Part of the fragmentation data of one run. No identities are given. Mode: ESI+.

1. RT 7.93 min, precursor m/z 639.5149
(133.0861 691) (134.0888 168) (177.1131 1000) (221.1399 305) (222.1405 159) (225.2549 186) (265.1611 373) (269.2832 223) (283.1697 223) (309.1971 177) (313.3099 495) (314.3177 177) (327.2079 209) (353.2183 155) (357.3382 528) (371.2238 182) (415.2547 641) (416.2616 141)

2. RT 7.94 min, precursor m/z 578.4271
(101.0636 92) (133.0853 118) (177.1127 125) (200.1342 95) (311.2944 1000) (312.2989 315) (313.2942 79) (450.4103 82) (539.2510 85) (568.9898 79) (569.9099 200) (570.4096 279) (570.8996 121) (572.3922 128) (572.8894 105) (575.3504 138) (575.4353 164) (576.9104 98)

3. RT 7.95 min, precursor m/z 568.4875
(133.0867 150) (177.1117 138) (221.1392 37) (309.1898 36) (313.3131 94) (327.2017 212) (328.2043 36) (357.3362 100) (358.3404 42) (463.3962 38) (551.4529 1000) (552.4539 313) (553.4567 81)

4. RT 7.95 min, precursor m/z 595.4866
(133.0865 569) (134.0943 134) (177.1125 478) (178.1152 97) (221.1395 178) (265.1650 81) (309.1928 97) (312.2908 116) (313.3099 428) (357.3361 272) (371.2290 403) (372.2354 125) (507.4268 100) (515.3939 125) (516.3859 81) (542.2267 81) (593.4093 97) (595.4778 1000)

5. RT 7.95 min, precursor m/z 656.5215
(133.0873 60) (135.0771 50) (157.1017 45) (177.1145 63) (221.1602 48) (233.1758 61) (283.1338 52) (283.2609 108) (291.2177 43) (313.3096 67) (357.2888 43) (358.3380 60) (399.2460 54) (415.2502 114) (473.8532 43) (639.5005 456) (640.4995 156) (656.5293 1000)

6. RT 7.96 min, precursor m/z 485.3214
(133.0841 131) (139.0806 91) (141.1209 79) (177.1081 122) (194.8483 79) (195.1218 378) (231.2070 113) (255.2694 107) (299.2974 125) (311.2916 134) (326.1820 76) (405.3589 1000) (406.3621 412) (407.3586 94) (453.3470 113) (482.3752 159) (483.3296 107) (483.3758 104)

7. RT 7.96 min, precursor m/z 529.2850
(93.0698 52) (151.1120 58) (157.1239 63) (229.1189 61) (240.1577 66) (259.1557 88) (276.1720 55) (287.1826 72) (291.2229 63) (311.2884 110) (333.2468 63) (389.2705 55) (403.2244 58) (426.8145 61) (431.2702 146) (450.4146 94) (451.4246 58) (529.2776 1000)

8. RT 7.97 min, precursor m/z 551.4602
(133.0866 990) (134.0882 116) (161.1176 116) (177.1129 937) (221.1392 173) (239.1475 128) (269.2849 256) (311.2943 98) (313.3095 319) (314.3170 108) (327.2013 756) (328.2043 150) (357.3353 362) (427.3380 203) (463.4017 120) (507.3025 128) (507.4348 146) (551.4523 1000)

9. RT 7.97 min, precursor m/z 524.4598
(133.0864 107) (177.1118 109) (221.1398 39) (265.1602 40) (283.1758 175) (284.1826 78) (285.2081 38) (311.2943 82) (313.3094 71) (314.3119 35) (357.3388 48) (419.3717 40) (463.3994 35) (507.4252 1000) (508.4284 410) (509.4317 62) (524.4529 340)

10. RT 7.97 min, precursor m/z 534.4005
(110.1118 46) (133.0846 119) (146.0955 52) (241.1509 52) (259.1623 48) (298.6732 43) (311.2942 1000) (312.2978 112) (421.2369 57) (525.8834 385) (526.3799 169) (526.8777 159) (528.3582 120) (528.8589 83) (530.4149 43) (531.2781 74) (531.4189 222) (532.4088 48)

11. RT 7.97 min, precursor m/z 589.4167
(101.0608 33) (107.0561 49) (112.0858 53) (117.0910 53) (155.0972 51) (245.0163 42) (281.2137 44) (361.9755 42) (405.3599 31) (437.1824 42) (510.4447 69) (538.3289 53) (563.3424 42) (577.4396 51) (587.2557 51) (587.4083 60) (587.4434 47) (589.4084 1000)

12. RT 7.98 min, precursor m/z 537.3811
(102.0676 66) (145.0592 57) (157.1243 125) (166.0931 57) (210.1169 57) (311.2957 1000) (312.2999 214) (313.3023 98) (461.2840 125) (525.8818 245) (525.9255 59) (526.3818 232) (528.3517 179) (528.8619 184) (531.9012 158) (534.3928 529) (534.8890 289) (535.3936 263)

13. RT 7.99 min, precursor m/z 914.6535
(227.2042 91) (311.2941 1000) (312.2967 270) (313.3024 44) (350.1920 39) (365.1370 38) (443.3689 31) (525.2853 55) (897.6162 150) (898.6188 50) (899.6051 41) (912.6310 82) (914.6412 909)

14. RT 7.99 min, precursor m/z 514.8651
(121.1047 56) (133.0884 71) (177.1082 88) (210.1198 58) (213.1276 60) (311.2953 1000) (312.2987 325) (313.3009 56) (477.2786 66) (497.3698 58) (503.8666 227) (504.3701 71) (504.8575 92) (506.3413 283) (506.8488 150) (511.4031 58) (512.3793 208) (512.8796 302)

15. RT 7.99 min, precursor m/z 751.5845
(115.1122 73) (117.0903 76) (143.1023 38) (173.1545 101) (175.1327 106) (231.1976 54) (233.1764 46) (291.2163 38) (337.1072 46) (365.1365 42) (369.2572 39) (529.2902 39) (743.0574 39) (743.5681 48) (748.4968 38) (749.4017 78) (749.4970 77) (751.5734 1000)

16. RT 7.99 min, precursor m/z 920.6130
(229.9225 201) (250.9142 182) (299.9244 133) (319.9333 179) (321.9298 282) (341.9411 225) (441.9921 160) (451.9508 249) (453.9497 168) (545.9586 146) (565.9647 469) (566.9557 130) (657.9692 201) (677.9780 1000) (789.9945 832) (790.9995 187) (917.5797 190) (918.5856 187)

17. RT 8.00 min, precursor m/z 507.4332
(117.0901 61) (133.0865 601) (155.1808 91) (177.1122 191) (178.1147 64) (221.1344 145) (225.2561 107) (239.1488 101) (283.1768 398) (311.2905 76) (313.3094 175) (427.3399 1000) (428.3427 303) (429.3442 77) (463.4006 203) (464.4027 65) (505.3494 68) (505.3994 71)

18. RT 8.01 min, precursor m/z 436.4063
(127.1512 135) (133.0872 124) (141.1658 83) (143.0856 48) (151.0959 97) (153.1620 48) (155.1714 62) (177.1140 137) (195.1234 335) (196.1288 72) (285.2788 64) (313.3058 106) (351.2566 48) (375.3544 48) (415.7966 58) (419.3734 1000) (420.3762 377) (421.3792 118)

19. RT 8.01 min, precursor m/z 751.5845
(115.1112 481) (117.0917 1000) (173.1556 683) (175.1322 279) (231.1951 375) (233.1740 529) (269.7179 385) (372.2332 346) (427.2993 356) (601.4691 288) (743.0624 635) (743.5595 471) (744.0539 327) (744.5543 327) (746.0175 337) (748.4991 529) (749.4143 702) (749.5098 298)

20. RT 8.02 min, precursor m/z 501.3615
(133.0834 38) (133.1018 40) (177.0921 40) (195.1237 65) (215.1202 48) (233.1751 46) (267.2290 38) (280.1774 38) (311.2865 67) (312.3040 44) (382.2729 38) (405.3577 467) (406.3602 113) (423.3851 44) (463.3691 44) (470.3238 46) (499.3671 50) (501.3546 1000)

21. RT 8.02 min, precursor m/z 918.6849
(229.9242 72) (247.9316 87) (250.9109 58) (311.2945 872) (312.2963 186) (313.2996 52) (319.9363 55) (321.9318 150) (339.9348 52) (433.9407 78) (453.9507 95) (545.9546 62) (565.9683 149) (657.9670 66) (677.9774 276) (789.9900 419) (901.6476 75) (918.6714 1000)

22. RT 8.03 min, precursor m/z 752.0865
(108.0858 137) (115.1144 473) (117.0910 676) (173.1516 1000) (175.1329 407) (195.1203 143) (231.1930 291) (233.1753 341) (269.7228 143) (429.2791 143) (743.0529 192) (743.5639 181) (744.5599 253) (745.5359 187) (748.5261 176) (749.4098 385) (749.6108 192) (750.4304 203)

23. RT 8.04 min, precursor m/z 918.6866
(227.2020 59) (247.9347 48) (250.9181 46) (311.2945 1000) (312.2976 343) (319.9302 44) (321.9315 101) (341.9383 62) (431.9453 41) (453.9507 52) (454.9341 48) (565.9616 100) (573.3109 41) (677.9772 188) (789.9892 163) (791.0014 63) (901.6425 66) (902.6439 81)

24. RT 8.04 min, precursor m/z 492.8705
(115.1138 406) (117.0912 293) (173.1532 604) (174.1579 168) (214.1561 312) (231.1954 385) (243.1762 263) (269.7192 192) (272.1965 320) (301.2188 198) (347.2792 176) (481.8719 1000) (482.3727 661) (482.8730 303) (484.3506 930) (484.8517 610) (485.3499 303) (490.3841 358)

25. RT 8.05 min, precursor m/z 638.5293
(117.0694 37) (133.0846 84) (177.1131 80) (227.1982 43) (265.1624 52) (309.1993 51) (339.3304 38) (371.2269 89) (383.3556 44) (385.3616 46) (534.4468 39) (559.4226 54) (560.4153 55) (573.3105 42) (621.4930 662) (622.4969 156) (623.4970 90) (638.5200 1000)

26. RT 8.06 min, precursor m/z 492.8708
(115.1126 142) (173.1546 587) (214.1571 203) (231.1960 256) (233.1759 126) (243.1762 159) (269.7202 166) (272.1984 156) (289.2365 114) (481.8715 702) (482.3731 494) (482.8747 276) (484.3499 790) (484.8496 393) (485.3515 165) (490.3845 240) (490.8887 151) (492.8640 1000)

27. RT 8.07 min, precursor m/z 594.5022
(95.0887 68) (109.0648 71) (133.0865 151) (169.1922 74) (177.1126 268) (179.1299 71) (221.1405 114) (265.1707 83) (279.3130 77) (327.2048 154) (328.2073 102) (339.3236 83) (383.3535 148) (471.3604 330) (515.3939 194) (577.4681 1000) (578.4695 497) (579.4791 201)

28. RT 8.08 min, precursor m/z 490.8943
(115.1123 304) (117.0921 121) (173.1542 546) (185.1335 126) (214.1561 222) (231.1960 238) (233.1749 143) (243.1761 248) (269.7183 182) (272.1961 130) (289.2401 118) (298.7402 133) (481.8714 1000) (482.3715 685) (482.8750 172) (484.3481 882) (484.8510 550) (485.3552 136)

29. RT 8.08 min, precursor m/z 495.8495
(115.1121 241) (117.0915 128) (173.1547 532) (185.1331 145) (214.1556 413) (231.1949 134) (232.1980 106) (243.1769 265) (272.1958 347) (272.7003 117) (301.2174 298) (301.7182 127) (484.3475 904) (484.8499 739) (485.3511 333) (492.8617 1000) (493.3643 861) (493.8669 467)

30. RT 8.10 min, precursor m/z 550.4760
(133.0873 76) (177.1128 147) (221.1436 88) (283.1742 254) (312.3026 80) (339.3282 88) (383.3524 76) (449.3809 61) (450.3853 81) (467.4175 66) (471.3636 462) (472.3696 230) (473.3654 59) (533.4412 1000) (534.4445 493) (535.4462 74) (537.0026 66) (548.4447 62)

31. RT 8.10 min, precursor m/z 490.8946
(115.1120 312) (117.0911 229) (173.1545 562) (214.1550 206) (231.1974 179) (233.1740 162) (243.1766 155) (269.7192 219) (272.1963 195) (298.7409 114) (301.2186 156) (301.7215 131) (481.8710 1000) (482.3742 789) (482.8754 202) (484.3480 755) (484.8506 333) (485.3510 126)

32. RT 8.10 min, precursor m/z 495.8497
(115.1135 237) (173.1541 463) (174.1566 133) (185.1349 178) (214.1544 357) (231.1969 157) (243.1752 219) (272.1976 260) (272.7034 112) (301.2170 196) (301.7223 126) (330.2385 85) (484.3485 756) (484.8513 656) (485.3533 218) (492.8626 1000) (493.3640 665) (493.8650 305)

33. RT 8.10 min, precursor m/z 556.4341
(136.0840 304) (173.1536 290) (193.1535 333) (197.0524 362) (214.1531 333) (224.2129 275) (298.2675 304) (311.2964 391) (331.1376 348) (332.1587 275) (412.7735 391) (434.3431 275) (444.8263 290) (509.3454 275) (539.5005 275) (554.4244 377) (554.4803 377) (556.4294 1000)

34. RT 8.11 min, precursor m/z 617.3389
(141.1132 29) (142.9383 30) (172.1035 29) (177.1106 30) (193.1573 27) (195.0637 43) (221.1128 27) (227.2029 30) (237.2180 29) (239.0927 51) (449.3201 30) (497.3846 72) (513.3704 46) (537.4324 51) (538.4674 94) (563.8986 30) (615.4440 62) (617.3313 1000)

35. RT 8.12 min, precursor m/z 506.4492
(111.1153 77) (115.0752 71) (133.0858 204) (135.1094 71) (177.1111 89) (188.1002 68) (193.0209 83) (200.1399 83) (232.1289 80) (239.1510 192) (249.2477 71) (312.0475 74) (461.2616 80) (489.4138 1000) (490.4150 133) (503.3271 71) (503.8241 104) (504.3304 92)

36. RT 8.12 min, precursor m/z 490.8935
(115.1120 355) (117.0915 146) (173.1537 625) (214.1548 235) (231.1970 183) (233.1752 134) (243.1756 174) (269.7211 199) (289.2360 122) (298.7393 139) (301.2190 177) (330.2361 138) (481.8714 1000) (482.3736 559) (482.8732 189) (484.3503 566) (484.8513 279) (485.3511 113)

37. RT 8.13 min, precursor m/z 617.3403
(117.0939 397) (141.1194 413) (142.9392 762) (151.0337 905) (195.0688 762) (221.0773 413) (227.2029 476) (233.1794 413) (237.0712 587) (239.0902 651) (365.1443 492) (405.2934 508) (497.3784 1000) (498.3789 619) (537.4340 524) (538.4677 969) (539.4684 492) (615.4426 492)

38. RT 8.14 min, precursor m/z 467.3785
(133.0628 710) (133.0871 526) (161.0963 579) (197.1306 605) (204.1822 553) (209.1121 526) (227.1789 500) (231.2060 579) (239.1358 500) (294.8303 500) (421.3427 448) (430.2345 526) (441.3864 500) (447.3867 342) (465.3751 1000)

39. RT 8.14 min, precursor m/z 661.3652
(133.0835 42) (142.9410 89) (223.1278 53) (276.1521 44) (285.2687 44) (288.1426 51) (371.2404 44) (405.2909 100) (409.3274 44) (474.2643 44) (493.3163 51) (515.3894 57) (541.4072 331) (542.4111 127) (607.4784 85) (607.9318 64) (609.9310 47) (661.3574 1000)

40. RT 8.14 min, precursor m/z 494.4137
(115.1116 431) (116.1173 285) (117.0896 358) (173.1553 918) (175.1319 358) (185.1359 1000) (211.1294 333) (214.1555 959) (231.1938 715) (232.1944 252) (239.1563 951) (244.1734 333) (284.1851 309) (289.2350 423) (312.2198 333) (429.2849 268) (449.3835 431) (491.2915 260)

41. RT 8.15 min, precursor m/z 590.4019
(133.0879 75) (138.1303 55) (177.1124 77) (178.1201 46) (183.1730 46) (192.9464 46) (249.1575 55) (283.1721 114) (299.2944 123) (348.8869 46) (395.8011 61) (493.4112 695) (494.4146 296) (495.4102 48) (510.4388 1000) (511.4437 377) (512.4449 136) (515.3915 237)

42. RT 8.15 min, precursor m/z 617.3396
(107.0498 369) (135.0793 338) (145.1021 338) (151.0337 354) (154.0836 338) (199.0866 384) (219.1248 646) (227.2009 461) (228.2048 384) (239.0895 723) (255.2732 354) (305.2125 354) (320.1846 384) (469.4058 400) (497.3830 1000) (537.4402 1000) (538.4664 723) (565.4105 354)

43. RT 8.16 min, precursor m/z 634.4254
(109.0710 69) (133.0845 56) (141.1160 61) (177.1097 66) (205.1450 66) (248.2036 72) (259.1625 61) (311.2961 106) (320.6757 58) (412.7857 58) (537.4349 265) (538.4410 82) (554.4628 1000) (555.4659 332) (556.4698 106) (559.4139 154) (585.8682 72) (631.9412 58)

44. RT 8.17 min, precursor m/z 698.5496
(221.1449 136) (233.1772 122) (273.1887 93) (311.2949 1000) (312.2986 202) (313.2887 103) (388.8509 96) (559.4112 152) (561.4419 99) (603.4409 411) (604.4419 103) (605.4711 113) (619.4230 122) (681.5153 258) (682.5073 179) (695.5253 136) (697.0101 212) (698.5412 907)

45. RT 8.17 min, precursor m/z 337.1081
(245.0379 45) (298.7142 55) (337.1053 1000)

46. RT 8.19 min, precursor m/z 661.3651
(133.0850 35) (142.9403 66) (143.1094 29) (177.1112 36) (221.1388 42) (237.0710 30) (254.1399 41) (309.1326 30) (337.0988 37) (385.3678 34) (541.4066 161) (542.4083 86) (581.4538 35) (651.4709 44) (651.9689 32) (653.9492 32) (659.4705 198) (661.3570 1000)

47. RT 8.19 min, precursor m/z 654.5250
(117.0952 110) (127.1053 82) (189.0422 86) (199.1700 161) (200.1203 89) (232.1321 100) (243.1525 86) (311.2948 1000) (312.2978 278) (337.1049 148) (338.1129 120) (355.3169 82) (488.3392 89) (530.8497 86) (577.3915 103) (637.4834 203) (638.4872 86) (654.5174 773)

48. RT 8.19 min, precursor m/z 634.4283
(108.0870 54) (133.0898 103) (135.0887 52) (180.9520 66) (221.1372 122) (289.1638 52) (311.2914 63) (312.3031 52) (478.2953 61) (537.4382 450) (538.4409 141) (554.4636 1000) (555.4689 302) (556.4718 105) (559.4174 220) (583.3929 56) (631.5068 77) (632.4514 54)

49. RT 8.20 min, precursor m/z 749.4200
(115.1117 217) (173.1534 807) (214.1540 249) (231.1965 403) (232.2057 209) (241.2002 308) (269.7183 573) (289.2356 213) (291.2155 285) (298.7444 304) (299.2484 209) (309.2394 186) (328.2617 269) (347.2762 217) (359.2558 194) (629.4601 1000) (630.4661 526) (743.0556 300)

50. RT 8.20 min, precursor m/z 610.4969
(94.0640 60) (116.0820 57) (123.0818 65) (133.0858 57) (270.1785 57) (309.1955 91) (311.2950 1000) (312.2969 341) (356.3255 60) (487.3887 57) (564.3334 73) (572.4228 65) (572.9429 83) (581.9100 60) (593.4619 227) (594.4642 146) (595.4814 62) (610.4885 555)

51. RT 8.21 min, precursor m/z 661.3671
(142.9371 208) (151.0363 310) (161.1115 204) (166.0904 184) (195.0576 141) (221.1408 204) (239.0864 329) (287.1395 204) (309.1298 235) (309.1958 176) (524.8384 165) (541.4086 1000) (542.4084 349) (581.3955 161) (581.4581 180) (650.9659 455) (651.4680 192) (659.4758 588)

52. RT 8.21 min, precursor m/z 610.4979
(109.1042 88) (117.0860 92) (121.0302 84) (191.0291 84) (207.2075 84) (239.0804 84) (257.1628 96) (311.2936 1000) (312.2973 395) (357.3488 92) (475.8893 96) (531.3672 135) (538.3053 96) (560.8860 92) (567.2652 100) (593.4623 339) (594.4659 124) (607.3313 104)

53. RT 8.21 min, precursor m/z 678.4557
(209.0143 37) (233.1782 40) (299.2917 39) (337.1039 112) (361.2794 37) (365.1376 134) (366.1405 62) (483.2821 39) (581.4589 227) (582.4758 54) (583.4727 42) (592.3683 37) (598.4889 1000) (599.4897 339) (600.4970 101) (603.4413 307) (674.0061 39) (675.3624 40)

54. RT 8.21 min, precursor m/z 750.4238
(115.1120 147) (159.1365 78) (173.1535 307) (227.1971 118) (231.1951 262) (233.1775 132) (239.0876 89) (243.1743 160) (283.1134 118) (287.1476 73) (298.7419 95) (299.2393 114) (327.7613 124) (405.3227 99) (629.4584 1000) (630.4636 444) (631.4582 77) (743.5588 89)

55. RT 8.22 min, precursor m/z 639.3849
(133.0848 63) (177.1166 75) (221.1357 88) (232.1293 80) (298.1680 57) (309.1919 59) (353.2091 67) (377.2091 90) (378.3148 55) (559.4167 1000) (560.4189 378) (561.4283 92) (628.9551 57) (629.4542 243) (629.9527 67) (631.9261 63) (637.4196 69) (637.4650 276)

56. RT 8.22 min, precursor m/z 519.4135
(115.1129 156) (173.1538 365) (231.1932 112) (232.2007 112) (233.1700 92) (243.1747 88) (269.7190 90) (311.2922 175) (356.7871 85) (385.8141 81) (510.8934 1000) (511.3922 556) (511.8953 202) (512.4034 94) (513.3696 331) (513.8692 237) (517.3331 96) (519.4058 865)

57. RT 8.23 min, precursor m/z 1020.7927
(115.1114 40) (157.1190 19) (161.0988 19) (173.1503 73) (175.1372 19) (231.1929 70) (283.2639 36) (290.2420 40) (347.2779 51) (349.2509 22) (405.3242 30) (705.3967 23) (879.3173 24) (927.5934 24) (933.3591 20) (942.3214 23) (1003.7498 34) (1020.7778 1000)

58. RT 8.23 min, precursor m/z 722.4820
(100.1264 61) (193.1148 50) (227.1998 133) (247.2085 50) (343.3204 61) (365.1289 50) (459.8109 52) (580.7974 50) (625.4814 81) (626.5143 72) (627.5388 68) (642.5163 1000) (642.6464 50) (643.5216 448) (644.5228 122) (647.4712 288) (716.4837 50) (719.3447 55)

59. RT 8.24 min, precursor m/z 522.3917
(115.1120 321) (117.0924 310) (173.1543 793) (214.1550 310) (231.1967 370) (243.1755 362) (311.2940 649) (510.8916 870) (511.3927 928) (511.8931 409) (512.3953 304) (513.3702 793) (513.8710 528) (514.3729 376) (519.4057 533) (519.9077 661) (520.4065 367) (522.3845 1000)

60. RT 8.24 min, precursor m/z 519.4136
(115.1118 171) (117.0903 79) (173.1535 274) (214.1567 75) (231.1958 153) (233.1744 106) (243.1747 121) (269.7198 148) (270.2213 86) (272.1968 73) (298.7407 121) (311.2937 101) (405.3218 98) (510.8920 1000) (511.3935 490) (511.8927 261) (513.3681 349) (513.8724 148)

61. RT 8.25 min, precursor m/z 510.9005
(115.1130 455) (117.0914 502) (173.1528 1000) (175.1293 489) (214.1523 272) (231.1957 689) (233.1740 813) (243.1729 311) (261.2104 345) (269.7176 362) (298.7423 455) (327.7627 362) (347.2768 379) (356.7798 268) (405.3312 247) (462.3523 272) (462.8553 328) (464.8315 268)

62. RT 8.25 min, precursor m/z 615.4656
(117.0929 67) (158.9184 80) (192.9435 67) (217.1280 73) (239.1633 67) (261.1698 70) (267.8695 70) (355.2133 77) (394.8048 77) (399.2694 77) (561.4532 70) (596.3909 70) (599.3320 73) (606.9409 147) (607.4435 133) (607.9531 190) (613.9019 110) (615.4573 1000)

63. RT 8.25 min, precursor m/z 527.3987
(119.0936 52) (140.0788 50) (173.1519 75) (204.8843 52) (221.1334 55) (232.1968 57) (243.1677 57) (252.1657 52) (285.2719 55) (311.2156 71) (385.3380 52) (403.2599 52) (487.3375 80) (524.2552 66) (524.3599 1000) (524.8618 895) (525.3671 595) (525.8664 180)

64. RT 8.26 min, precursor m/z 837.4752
(115.0773 143) (171.1450 137) (200.8605 143) (222.1398 143) (241.1969 137) (270.2305 143) (301.2138 161) (391.9342 143) (717.5128 1000) (718.5130 441) (719.5244 366) (735.5151 186) (736.5242 608) (737.5316 174) (749.4099 236) (771.9971 137) (833.5699 205) (835.5317 137)

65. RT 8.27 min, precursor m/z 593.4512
(97.0999 74) (133.0850 128) (145.0853 65) (166.9960 68) (177.1045 62) (200.1764 65) (227.2018 74) (233.1902 62) (329.1796 65) (377.2052 77) (377.2863 74) (378.3142 65) (423.3095 105) (577.4100 71) (584.8578 74) (584.9315 327) (585.4331 278) (593.4426 1000)

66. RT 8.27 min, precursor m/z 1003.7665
(115.1120 538) (117.0924 98) (173.1542 1000) (174.1598 124) (175.1311 85) (231.1963 610) (232.1973 269) (233.1752 186) (289.2394 214) (291.2159 181) (347.2799 160) (349.2577 140) (423.3386 96) (599.4407 101) (906.6683 171) (907.6721 155) (911.6218 214) (1003.7564 248)

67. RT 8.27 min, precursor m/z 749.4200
(173.1547 750) (175.1339 238) (214.1534 305) (227.2003 677) (231.1961 585) (233.1762 244) (239.0907 317) (243.1770 293) (269.7202 616) (270.2203 433) (289.2393 244) (298.7422 470) (347.2733 293) (585.4263 262) (629.4621 1000) (630.4601 609) (649.4658 311) (746.9882 244)

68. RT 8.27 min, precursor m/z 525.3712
(117.0917 68) (173.1535 247) (174.1582 68) (214.1556 134) (231.1966 91) (243.1742 95) (272.1982 78) (272.6981 87) (273.1933 62) (487.3212 78) (513.3698 216) (513.8730 429) (514.3732 225) (514.8734 132) (521.8838 598) (522.3867 1000) (522.8859 680) (523.3881 177)

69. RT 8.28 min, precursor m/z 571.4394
(102.0714 257) (115.0773 210) (133.0860 390) (177.1126 600) (319.2602 267) (334.2745 210) (341.3414 305) (377.2130 257) (463.2578 229) (555.9294 267) (559.5541 229) (562.9108 676) (563.4194 1000) (563.9250 476) (566.1481 229) (568.4383 267) (569.4396 267) (569.4868 257)

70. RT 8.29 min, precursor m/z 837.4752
(135.0747 155) (155.0723 162) (163.0756 135) (195.0558 142) (231.1969 162) (255.2311 135) (310.1364 257) (449.3159 189) (634.3223 176) (673.4738 162) (717.5131 1000) (718.5125 284) (735.5375 149) (736.5201 250) (737.4961 149) (737.5326 257) (757.5687 223) (834.6095 149)

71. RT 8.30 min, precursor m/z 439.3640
(91.0629 458) (105.0706 750) (108.0867 458) (109.0660 458) (109.1084 500) (119.0871 521) (121.1024 500) (123.1148 542) (134.0853 417) (135.0817 792) (149.0965 1000) (159.1140 625) (175.1529 604) (214.1619 458) (225.1657 500) (229.1670 500) (371.2978 562) (420.3413 479)

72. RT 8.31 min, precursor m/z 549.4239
(115.9642 92) (117.0930 70) (133.0873 119) (163.1138 65) (233.1904 68) (251.1598 68) (252.1722 81) (341.3037 130) (510.8903 70) (521.3617 76) (540.9036 316) (541.4026 286) (541.9026 249) (543.3929 122) (543.8854 108) (546.9146 95) (547.3454 68) (549.4158 1000)

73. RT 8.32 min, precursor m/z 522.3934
(115.1125 151) (173.1550 508) (214.1562 88) (231.1966 156) (233.1738 81) (243.1761 140) (269.7207 101) (272.1970 170) (510.8929 470) (511.3949 471) (511.8953 217) (513.3703 525) (513.8714 296) (514.3738 119) (519.4057 283) (519.9084 317) (520.4059 138) (522.3856 1000)

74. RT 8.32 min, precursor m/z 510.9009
(115.1122 373) (117.0926 294) (173.1541 1000) (174.1589 155) (175.1344 121) (214.1562 342) (231.1944 428) (233.1757 281) (243.1768 169) (269.7205 321) (272.1970 254) (289.2392 194) (298.7393 145) (299.2431 111) (301.2147 115) (347.2794 174) (356.7797 115) (405.3193 107)

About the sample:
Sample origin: Homo sapiens
Instrument: maXis
Study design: Skin swabs from two human subjects were collected over a grid of body sites and time points to map molecules across the skin surface. Beauty products, chemical standards, cosmetic ingredients, human cells and microbe extracts were run as references for molecular networking.
Preparation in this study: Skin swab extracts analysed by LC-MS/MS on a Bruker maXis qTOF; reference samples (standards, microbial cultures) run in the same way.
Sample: material: skin swab
Study: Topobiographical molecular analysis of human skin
